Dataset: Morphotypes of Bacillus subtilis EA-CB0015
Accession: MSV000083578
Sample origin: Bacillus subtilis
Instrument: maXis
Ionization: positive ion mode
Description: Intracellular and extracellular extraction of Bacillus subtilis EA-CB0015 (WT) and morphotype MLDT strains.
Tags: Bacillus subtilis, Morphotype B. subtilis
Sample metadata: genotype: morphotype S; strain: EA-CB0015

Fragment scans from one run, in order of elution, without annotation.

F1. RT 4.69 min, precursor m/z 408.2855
408.286	24
390.279	3
321.251	9
304.245	17
303.241	100
275.241	5
165.137	4
163.124	4

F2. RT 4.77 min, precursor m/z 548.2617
548.262	100
540.748	3
540.251	10
539.751	19
539.256	12
534.264	3
533.757	4
533.261	3
531.247	4
530.740	6
530.259	2
525.746	3
525.254	3
522.246	2
492.744	2
400.700	2
370.297	3
120.065	2

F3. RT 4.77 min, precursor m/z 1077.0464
1077.051	23
1065.494	4
1058.558	5
1057.583	8
1040.565	6
826.320	6
656.215	4
655.234	4
655.187	4
569.246	3
550.260	9
549.763	13
549.261	28
548.761	63
548.263	100
548.102	3
535.227	3
378.105	6

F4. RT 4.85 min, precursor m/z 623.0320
623.032	86
558.015	33
541.008	14
540.006	100
477.989	42
475.993	25
457.983	7
455.987	21
415.972	15
413.976	16
393.969	24
353.953	6
351.960	8
333.949	5
331.954	12
289.943	7
287.949	5
269.938	5

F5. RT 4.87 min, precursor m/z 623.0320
623.032	86
559.018	5
558.017	37
541.009	13
540.005	100
478.988	5
477.988	40
475.992	27
457.981	7
455.988	24
415.972	16
413.975	16
393.969	23
353.954	6
351.958	10
333.949	6
331.953	14
289.943	9

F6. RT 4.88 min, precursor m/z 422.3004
422.299	26
404.292	3
360.302	14
321.252	16
304.244	23
303.242	100
275.243	7
120.064	5

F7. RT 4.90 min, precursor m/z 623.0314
623.034	83
558.016	32
541.007	11
540.006	100
478.987	5
477.988	39
475.991	23
457.981	7
455.988	20
415.972	17
413.976	16
393.970	28
353.958	7
351.960	9
333.949	5
331.953	12
290.928	5
289.944	6

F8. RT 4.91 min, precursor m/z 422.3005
422.299	21
404.289	5
386.277	3
360.301	14
321.253	19
304.245	17
303.242	100
276.251	4
275.245	6
149.107	5
120.066	4

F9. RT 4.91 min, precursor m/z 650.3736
484.956	7
371.300	18
371.258	7
370.293	100
352.284	7
324.283	13
247.245	10
233.242	6
198.232	6
181.000	7
173.049	10
149.117	8
135.095	6
121.075	7
120.064	63
106.051	50
102.058	17
101.023	12

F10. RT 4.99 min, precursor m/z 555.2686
555.271	100
553.352	4
547.261	12
546.761	15
546.267	12
541.270	5
540.267	5
538.252	5
537.757	7
537.264	5
532.755	4
532.265	4
531.748	4
524.757	4
475.745	3
442.744	4
334.069	3
212.236	3

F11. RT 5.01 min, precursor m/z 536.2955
351.266	8
341.277	11
323.272	10
299.136	10
281.120	11
279.120	8
278.110	14
250.116	16
237.223	10
233.094	12
213.243	9
212.236	68
212.102	31
191.080	9
181.097	10
167.084	10
136.076	100
101.072	8

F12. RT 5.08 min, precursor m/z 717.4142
607.313	22
493.231	16
459.264	17
458.260	100
441.233	33
394.158	14
376.151	19
370.258	23
361.203	13
343.195	14
342.263	15
327.165	21
233.150	54
226.118	87
215.139	17
187.147	17
132.102	18
115.088	35

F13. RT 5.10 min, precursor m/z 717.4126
608.308	12
607.306	22
459.260	23
458.259	100
441.235	28
370.254	11
361.205	15
343.200	17
330.167	13
327.165	14
309.154	11
233.151	40
226.119	89
215.138	18
198.122	26
169.135	15
132.103	13
115.089	55

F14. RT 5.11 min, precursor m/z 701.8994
644.017	10
575.320	13
558.292	11
524.284	9
523.782	13
357.243	9
356.241	56
328.247	33
327.164	25
309.156	11
231.096	20
227.122	10
226.216	26
226.118	100
198.123	16
187.143	11
115.087	34
102.057	18

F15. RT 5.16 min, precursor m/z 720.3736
720.374	100
711.391	9
698.872	15
698.360	14
697.364	11
663.851	8
650.323	8
542.768	7
520.753	17
459.261	8
458.258	19
441.232	8
371.258	8
356.244	9
327.165	9
226.118	46
187.143	9
115.087	19

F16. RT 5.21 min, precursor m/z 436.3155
436.318	22
374.313	11
335.270	22
318.261	28
317.257	100
289.260	7
150.116	3
149.107	3
120.064	7

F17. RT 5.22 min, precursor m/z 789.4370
643.996	6
562.344	7
455.711	8
422.248	7
371.256	9
370.289	6
370.255	30
342.270	14
327.157	6
310.154	6
309.139	10
227.123	19
226.118	100
208.099	6
198.124	9
177.098	8
167.074	6
115.086	10

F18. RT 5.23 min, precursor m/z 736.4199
736.426	13
727.409	8
713.971	9
686.895	8
678.375	8
622.031	14
356.247	9
328.239	8
327.163	15
309.151	19
226.210	8
226.118	100
213.090	13
198.124	19
187.148	14
186.133	10
185.130	51
115.084	18

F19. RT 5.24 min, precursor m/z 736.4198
727.911	6
542.265	5
356.239	9
327.167	18
309.152	19
231.105	7
227.122	7
226.118	100
215.143	4
198.125	28
195.077	4
187.144	7
185.127	53
185.096	5
140.104	6
115.089	26
102.056	7
101.072	4

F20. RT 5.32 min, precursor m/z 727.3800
727.376	100
706.385	12
705.873	14
705.370	17
608.317	12
607.321	16
459.259	18
458.259	61
441.234	21
384.275	16
361.205	12
343.195	11
327.168	12
233.152	31
226.118	76
198.126	12
132.104	14
115.088	33

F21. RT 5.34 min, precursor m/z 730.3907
730.400	16
728.873	29
728.395	69
728.311	10
727.883	100
727.385	83
706.373	11
705.875	16
705.383	17
634.828	10
575.245	9
543.243	13
542.761	13
460.256	11
370.256	11
361.183	12
328.172	9
226.120	12

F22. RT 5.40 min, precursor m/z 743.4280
743.429	11
693.897	5
437.190	7
370.255	5
342.263	5
327.163	19
310.132	5
309.152	15
227.116	10
226.118	100
199.124	8
198.123	23
187.141	8
186.131	7
185.128	37
140.106	6
115.087	16
101.073	8

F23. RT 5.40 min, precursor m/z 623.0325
623.032	94
559.018	5
558.015	31
541.008	12
540.006	100
477.989	37
475.992	20
457.984	5
455.987	21
415.972	14
413.977	14
393.968	19
353.956	5
351.959	7
333.950	4
331.953	11
291.936	4
289.943	8

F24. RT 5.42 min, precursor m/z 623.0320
623.033	95
558.018	36
541.011	12
540.007	100
478.979	7
477.990	39
475.993	23
457.982	6
455.988	23
415.973	14
413.977	17
393.969	26
373.964	6
351.961	8
331.953	15
291.937	6
289.943	9
287.945	5

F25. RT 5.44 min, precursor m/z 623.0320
623.032	92
558.016	32
541.008	12
540.006	100
478.992	4
477.989	44
475.992	24
457.983	8
455.988	23
415.971	17
413.978	16
393.971	23
353.955	5
351.960	9
331.952	14
291.937	5
290.925	5
289.943	7

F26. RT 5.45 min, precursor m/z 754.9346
754.932	9
745.935	4
698.387	4
437.191	5
422.232	4
342.269	5
327.165	27
309.157	11
299.171	4
244.129	8
227.120	12
226.118	100
209.093	4
198.123	21
187.143	10
129.070	4
116.096	5
115.087	20

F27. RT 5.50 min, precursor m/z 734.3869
734.392	100
725.879	13
713.379	8
712.866	13
622.026	13
543.248	10
542.760	14
520.750	14
485.722	12
459.265	9
458.264	20
254.247	11
233.146	12
226.119	43
209.071	8
132.101	9
115.089	42
102.055	14

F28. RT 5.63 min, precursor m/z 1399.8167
1399.817	76
1300.758	23
934.501	27
933.467	19
932.483	66
915.462	19
904.475	23
833.398	20
558.289	31
558.252	19
468.341	22
461.241	22
327.168	41
310.143	28
309.157	24
231.097	21
226.118	100
115.088	55

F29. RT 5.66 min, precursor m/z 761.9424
761.947	20
743.413	6
742.396	7
741.898	7
741.393	15
712.901	6
440.246	7
422.240	10
384.274	8
328.169	9
327.165	21
309.155	20
227.126	7
226.118	100
199.125	6
198.121	36
187.146	6
115.086	16

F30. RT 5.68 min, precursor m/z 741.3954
741.401	100
732.411	10
727.390	12
719.396	8
685.858	7
556.285	7
503.231	7
495.937	6
458.256	14
412.298	8
398.289	7
327.163	12
304.265	13
227.123	8
226.119	16
198.133	6
187.142	6
115.088	18

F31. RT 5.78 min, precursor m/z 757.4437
757.451	12
749.439	6
328.166	6
327.163	18
309.154	11
296.157	6
283.140	7
231.103	6
230.115	8
227.124	8
226.118	100
199.125	6
198.121	30
187.148	8
186.125	8
185.128	58
115.084	10
101.072	7

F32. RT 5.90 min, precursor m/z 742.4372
742.446	9
740.906	6
733.925	7
692.902	10
368.275	4
327.165	14
309.154	17
309.118	4
283.147	4
244.129	5
231.101	5
230.114	12
227.124	10
226.118	100
198.124	16
187.142	16
185.127	50
115.089	24

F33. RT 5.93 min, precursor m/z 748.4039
748.406	100
739.908	13
739.404	10
717.877	8
543.268	11
542.750	14
520.746	11
499.211	9
448.134	9
412.306	11
345.181	12
283.152	9
226.101	15
187.143	10
184.106	11
115.087	10
103.056	11
102.056	22

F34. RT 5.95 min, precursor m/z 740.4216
740.422	14
692.901	12
684.393	7
534.771	11
526.262	8
412.305	14
384.309	7
327.166	18
309.157	20
282.277	10
244.128	11
227.119	8
226.119	100
198.124	23
187.143	11
185.129	46
115.087	34
102.058	16

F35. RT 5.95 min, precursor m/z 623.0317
623.033	86
559.022	4
558.018	26
541.009	9
540.006	100
478.983	5
477.989	35
475.993	19
457.983	7
455.986	18
415.973	16
413.976	16
395.962	5
393.968	22
353.955	5
351.960	8
331.954	11
289.940	6

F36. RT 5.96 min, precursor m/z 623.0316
623.033	84
559.020	6
558.015	32
541.006	13
540.005	100
478.987	5
477.988	45
475.994	28
457.982	6
455.986	23
415.971	19
413.976	17
393.969	25
353.954	6
351.957	10
331.953	16
289.944	9
269.939	6

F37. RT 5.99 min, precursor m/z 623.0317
623.033	95
558.017	34
541.009	12
540.007	100
478.983	6
477.989	38
475.996	24
457.982	6
455.988	24
415.973	14
413.976	14
393.970	21
351.960	8
333.953	5
331.954	12
291.941	6
289.941	5
287.949	5

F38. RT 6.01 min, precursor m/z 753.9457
753.950	10
704.905	4
695.897	6
368.274	6
328.162	9
327.165	20
310.145	7
309.154	18
299.168	5
244.124	7
227.121	11
226.120	100
213.087	5
198.124	19
187.143	8
147.076	5
115.088	26
102.057	5

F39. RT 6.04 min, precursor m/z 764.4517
764.444	12
558.289	7
327.165	17
310.148	6
309.151	19
283.141	7
244.124	6
227.129	7
226.119	100
212.105	8
209.091	7
198.119	13
187.145	7
186.131	6
185.128	40
185.100	10
115.089	6
102.056	16

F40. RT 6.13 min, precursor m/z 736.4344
575.315	12
427.323	19
426.321	64
408.310	12
398.325	15
380.314	18
309.163	14
296.293	47
244.138	15
231.096	33
226.118	100
213.086	12
198.121	39
197.142	14
187.143	17
169.134	17
115.088	42
102.048	17

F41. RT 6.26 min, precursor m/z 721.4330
575.321	18
558.298	10
510.384	13
397.309	18
396.310	36
368.315	10
330.169	18
327.168	26
309.152	18
231.097	25
227.120	13
226.118	100
203.102	12
198.125	34
187.143	10
169.132	11
115.086	52
102.058	42

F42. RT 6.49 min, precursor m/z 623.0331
623.032	87
558.016	32
541.008	12
540.007	100
477.989	42
475.994	27
457.982	8
455.987	21
415.971	15
413.976	15
393.970	24
353.953	7
351.960	14
331.953	14
291.938	5
290.926	6
289.942	9
269.940	6

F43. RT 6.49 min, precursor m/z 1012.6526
686.451	10
685.455	31
653.450	12
572.374	10
555.385	12
554.377	34
442.294	14
442.271	17
441.294	100
360.218	8
329.213	21
328.212	65
326.239	9
229.119	7
227.173	35
215.102	9
201.115	8
199.179	11

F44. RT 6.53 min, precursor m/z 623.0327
623.033	86
558.014	33
541.008	10
540.006	100
478.989	5
477.989	38
475.995	22
457.986	9
455.987	18
415.971	15
413.976	13
393.970	27
351.961	10
333.953	6
331.953	13
329.959	5
290.924	6
289.943	6

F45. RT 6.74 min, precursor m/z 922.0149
922.015	100
789.984	5
782.490	5
534.704	6
526.144	5
513.914	5
504.936	5
439.104	5
435.238	6
393.174	5
327.151	5
263.095	6
237.108	5
213.110	5
177.049	6
138.057	5

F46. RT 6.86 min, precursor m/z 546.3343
509.277	5
509.255	5
507.210	4
494.004	4
487.299	13
432.239	15
431.230	33
390.737	5
376.174	24
375.170	100
320.122	6
319.107	44
263.050	10
249.115	5
246.916	5
137.096	5
135.111	5
132.986	4

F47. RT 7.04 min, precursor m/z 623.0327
623.032	75
558.017	34
541.011	11
540.005	100
477.988	40
475.992	25
457.983	6
455.987	22
415.971	15
413.976	16
395.966	5
393.971	27
373.960	6
353.951	6
351.962	8
331.951	13
289.942	8
287.949	6

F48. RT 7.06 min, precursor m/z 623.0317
623.032	100
558.018	40
541.007	16
540.006	100
477.989	41
475.991	30
457.983	10
455.987	20
415.973	15
413.978	18
393.969	28
352.940	6
351.959	12
331.954	11
291.939	6
290.926	6
289.943	9
287.945	6

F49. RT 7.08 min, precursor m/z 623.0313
623.032	94
558.016	33
541.007	11
540.007	100
478.983	5
477.989	44
475.993	28
457.981	9
455.987	23
415.973	14
413.975	17
393.970	31
353.954	5
351.958	10
333.948	5
331.953	14
290.929	5
289.942	10

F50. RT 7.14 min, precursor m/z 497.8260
442.224	22
441.285	35
441.212	19
423.269	27
395.255	16
342.198	29
328.187	50
310.200	65
245.192	17
229.117	34
227.172	100
213.155	25
201.121	49
199.178	64
198.188	17
181.157	21
163.149	18
102.059	28

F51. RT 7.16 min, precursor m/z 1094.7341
1094.739	39
1061.619	14
1060.599	38
622.030	32
583.415	21
582.412	27
470.329	30
469.325	98
442.270	36
441.271	77
357.245	22
356.242	100
338.232	19
328.187	24
299.222	28
227.176	22
199.181	17
186.149	41

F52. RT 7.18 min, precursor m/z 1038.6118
1038.606	100
1034.631	6
1033.596	7
1021.597	6
1020.610	11
1017.635	6
1017.576	5
1016.657	10
1016.610	11
994.674	4
729.452	5
729.408	5
697.433	6
696.422	7
685.458	7
582.408	4
469.323	7
227.174	7

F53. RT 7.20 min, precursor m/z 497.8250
441.278	25
423.278	15
342.207	21
328.209	54
310.200	43
300.208	24
282.204	22
245.185	31
229.113	39
227.174	74
215.104	33
213.160	22
201.121	82
200.181	25
199.179	100
181.157	92
130.051	19
102.058	21

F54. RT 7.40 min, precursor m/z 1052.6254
1052.622	100
1049.604	9
1048.634	6
1048.607	5
1035.624	7
1034.618	17
1032.651	5
1031.651	9
1031.585	5
1030.644	11
1008.656	9
685.447	17
649.423	5
455.314	5
342.219	7
234.021	5
227.171	5
199.175	6

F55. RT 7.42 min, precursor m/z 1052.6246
1052.626	100
1035.615	10
1034.595	13
1032.640	8
1031.630	10
1030.649	13
954.634	7
841.481	5
729.404	6
711.473	6
710.451	16
499.258	6
441.270	6
370.264	5
342.222	7
328.194	8
261.197	6
208.130	8

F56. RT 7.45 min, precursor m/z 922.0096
922.018	100
537.497	6
529.734	5
469.272	4
382.791	5
284.805	5
249.107	6
162.909	4

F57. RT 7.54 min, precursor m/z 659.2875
659.278	100
591.383	5
424.898	5
365.189	5
320.831	5
286.948	5
284.780	6
237.106	6
221.109	7
164.151	5

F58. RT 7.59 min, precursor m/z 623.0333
623.032	89
558.018	31
541.011	11
540.005	100
477.990	34
475.993	21
457.982	5
455.988	19
415.970	15
413.976	13
393.970	22
373.965	4
353.955	5
351.959	8
333.951	4
331.953	10
290.926	4
289.941	4

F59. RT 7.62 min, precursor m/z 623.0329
623.033	92
558.016	38
541.005	13
540.006	100
478.986	7
477.990	45
475.990	26
457.987	7
455.986	25
415.969	16
413.975	23
395.966	7
393.970	26
373.967	6
351.958	8
331.953	10
329.957	7
289.941	8

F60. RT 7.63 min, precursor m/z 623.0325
623.032	100
558.018	34
541.006	13
540.005	99
478.986	7
477.987	44
475.995	27
457.985	8
455.986	19
415.973	16
413.976	16
395.965	8
393.970	23
353.953	6
351.956	7
331.954	18
289.942	10
287.948	6

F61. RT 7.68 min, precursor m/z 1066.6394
1066.638	100
1064.644	6
1062.635	9
1061.606	7
1049.604	8
1048.638	18
1045.696	8
823.463	6
740.413	6
686.441	6
685.460	10
521.305	6
395.252	6
342.192	6
326.259	8
295.154	6
227.172	7
226.215	6

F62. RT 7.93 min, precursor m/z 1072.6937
1072.702	100
1054.695	2
960.697	2
960.613	3
829.507	3
828.541	3
721.451	8
691.694	2
618.396	2
608.412	2
427.240	2
414.361	2
382.299	3
381.299	7
200.861	2
139.073	2
132.968	2
122.095	2

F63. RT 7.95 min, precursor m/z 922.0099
922.022	100
920.500	5
677.976	5
503.201	5
386.964	5
382.311	5
374.102	5
315.934	5
314.983	5
255.107	5
241.109	6
230.146	5
205.089	5
200.857	6

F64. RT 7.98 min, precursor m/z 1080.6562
1080.653	100
1075.633	7
1064.648	7
1063.657	9
1062.641	16
1036.681	12
738.503	8
685.444	16
597.433	7
596.417	9
441.273	16
395.260	9
382.307	7
381.297	12
281.222	7
245.184	9
244.138	7
241.160	7

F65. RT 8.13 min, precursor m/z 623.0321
623.033	83
558.016	39
541.007	12
540.006	100
477.989	44
475.992	29
457.987	8
455.985	29
415.974	20
413.976	18
393.970	30
373.957	6
353.956	6
351.959	8
333.949	8
331.953	13
329.954	6
289.944	8

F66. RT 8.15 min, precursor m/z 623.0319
623.032	95
559.015	7
558.015	37
541.012	14
540.005	100
478.984	7
477.988	45
475.992	30
455.985	21
416.960	7
415.976	15
413.975	17
411.978	7
393.967	29
351.962	8
331.953	14
289.946	6
287.945	6

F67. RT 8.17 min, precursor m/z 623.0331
623.031	86
558.015	27
541.009	8
540.003	100
478.980	6
477.988	40
475.993	22
457.989	6
455.987	25
415.969	15
413.974	16
393.968	24
353.953	5
351.959	13
331.951	14
291.936	6
290.926	7
289.942	8

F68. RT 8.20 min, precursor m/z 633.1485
633.149	100
374.092	9
361.026	9
360.027	9
359.031	7
358.086	7
357.070	34
355.071	8
305.005	5
301.061	8
300.062	7
299.062	11
285.007	5
227.045	11
226.045	6
225.062	10
224.066	12
223.063	11

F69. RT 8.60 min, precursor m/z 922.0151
922.009	100
790.002	6
753.454	7
724.197	5
693.013	5
644.043	5
564.322	5
553.116	6
510.672	5
425.125	5
421.119	5
352.263	7
294.977	6
284.811	8
259.169	5
257.140	6
256.269	5
162.906	6

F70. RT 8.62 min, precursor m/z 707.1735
707.172	100
538.490	8
537.484	29
374.104	6
361.018	7
359.034	5
357.062	16
356.075	8
355.070	6
313.267	5
309.123	5
299.256	8
299.064	8
239.230	6
225.054	9
223.070	8
217.084	5
137.135	6

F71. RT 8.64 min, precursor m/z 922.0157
922.015	100
764.299	6
639.192	5
561.368	5
537.484	9
421.332	6
337.243	6
274.286	7
233.149	5
225.058	5
203.169	6
190.896	12
186.023	5
179.115	6
177.088	5
140.134	7

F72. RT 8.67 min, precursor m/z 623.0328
623.031	84
558.018	33
541.012	11
540.007	100
477.989	42
475.992	25
457.982	7
455.987	21
415.973	13
413.976	17
411.980	5
395.966	5
393.970	25
353.954	8
351.960	10
331.952	15
289.944	8
287.948	5

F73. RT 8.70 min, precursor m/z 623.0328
623.032	79
558.016	35
541.008	13
540.007	100
477.989	40
475.995	23
457.979	7
455.987	22
415.972	16
413.976	12
393.969	26
353.954	6
351.960	10
331.953	13
290.925	5
289.945	6
287.944	5
125.992	5

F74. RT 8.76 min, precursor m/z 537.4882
482.349	7
381.796	9
373.234	6
317.132	6
300.062	8
299.303	7
283.284	25
282.281	100
281.291	20
253.041	18
223.088	7
209.086	7
151.148	9
145.054	7
141.092	7
123.045	7
110.104	7
97.069	6
